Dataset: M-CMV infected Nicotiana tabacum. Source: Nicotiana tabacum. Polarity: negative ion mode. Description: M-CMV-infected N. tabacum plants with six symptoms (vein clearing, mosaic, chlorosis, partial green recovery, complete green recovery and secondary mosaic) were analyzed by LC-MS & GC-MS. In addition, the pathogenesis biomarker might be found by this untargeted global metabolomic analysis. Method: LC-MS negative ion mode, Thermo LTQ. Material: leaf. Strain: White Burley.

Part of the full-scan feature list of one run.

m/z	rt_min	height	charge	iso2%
111.0	1.37	1.4e4	-	-
304.8	1.37	1.3e4	-	-
289.0	1.37	1.2e4	1	17
286.7	1.37	9.8e3	-	-
306.0	1.38	3.1e4	1	12
286.3	1.38	8.7e3	-	-
399.2	1.38	7.3e3	1	20
133.0	1.38	8.5e5	1	-
279.1	1.38	2.0e4	1	-
377.1	1.38	1.6e4	1	9
191.0	1.38	1.4e4	1	-
130.1	1.39	7.1e4	1	-
344.2	1.39	8.5e3	1	8
115.1	1.40	8.0e3	-	-
163.0	1.42	8.8e3	-	-
355.1	1.42	1.4e4	1	6
218.0	1.43	1.0e5	1	2
237.0	1.43	1.2e4	1	-
243.0	1.46	9.9e4	1	7
346.1	1.46	6.8e4	1	3
216.0	1.47	1.1e4	1	-
166.0	1.47	9.1e3	-	-
285.1	1.50	1.5e4	1	-
267.1	1.54	7.5e3	1	-
501.2	1.55	8.7e3	1	8
385.1	1.58	6.1e4	1	4
222.8	1.58	9.0e3	1	-
282.0	1.59	1.7e4	-	-
207.0	1.59	9.4e3	1	-
134.0	1.60	4.5e5	1	-
197.0	1.60	2.7e4	1	-
268.9	1.60	8.6e3	1	-
293.0	1.61	1.7e4	1	-
260.9	1.62	2.0e4	1	13
232.1	1.62	1.7e4	1	-
282.0	1.62	9.9e3	-	-
446.2	1.66	9.2e3	-	-
293.1	1.67	2.3e4	1	-
357.1	1.67	7.7e3	1	-
430.1	1.69	1.7e4	1	-
136.0	1.71	1.5e4	-	-
330.1	1.72	2.7e4	1	4
328.1	1.72	1.4e4	1	-
187.0	1.75	7.5e3	1	-
230.8	1.75	9.3e3	1	-
339.2	1.77	1.3e4	1	7
307.2	1.80	2.1e4	1	4
251.1	1.80	1.7e4	1	-
354.9	1.88	1.7e4	1	5
172.0	1.91	2.1e5	1	1
171.1	1.92	9.6e4	-	-
170.2	1.92	7.5e4	-	-
169.1	1.92	2.1e4	-	-
307.2	1.92	7.4e3	1	-
164.0	1.95	1.5e5	1	-
337.2	1.96	4.2e4	1	4
186.1	2.02	1.7e4	-	-
129.0	2.11	1.1e4	-	-
592.2	2.12	1.3e4	1	-
367.1	2.15	2.5e4	1	5
208.1	2.17	1.9e6	1	2
417.2	2.17	2.3e5	1	7
625.9	2.17	5.9e4	1	9
624.8	2.17	2.5e4	-	-
254.0	2.17	1.8e4	-	-
439.3	2.17	1.6e4	1	14
648.5	2.17	1.5e4	1	22
207.0	2.17	1.3e5	-	-
415.4	2.17	1.1e4	-	-
203.0	2.19	1.4e5	1	2
288.9	2.21	1.2e4	1	-
92.2	2.25	1.1e4	-	-
351.1	2.27	8.9e3	1	9
368.0	2.28	3.3e4	1	4
337.1	2.30	1.4e4	1	-
279.1	2.34	1.1e4	1	-
307.2	2.34	7.7e3	1	-
368.0	2.40	2.8e4	1	4
299.1	2.41	1.6e4	1	-
337.1	2.43	3.9e4	1	4
351.1	2.50	3.3e4	1	4
367.0	2.56	7.3e3	1	9
126.1	2.58	3.6e4	-	-
92.2	2.58	1.1e4	-	-
467.3	2.58	1.1e4	1	11
125.1	2.58	8.2e3	-	-
319.0	2.68	1.6e4	1	-
261.0	2.72	8.4e3	1	-
319.0	2.75	1.2e4	1	10
472.3	2.79	3.8e4	1	5
164.0	2.82	1.1e4	-	-
203.0	2.84	1.3e4	1	-
171.0	2.85	2.3e4	-	-
686.4	2.92	2.0e4	1	10
198.0	2.93	2.2e6	1	-
200.0	2.93	6.7e5	1	1
396.8	2.93	1.9e5	1	-
398.9	2.93	1.1e5	1	-
401.0	2.93	3.7e4	1	9
419.2	2.93	1.4e4	1	-
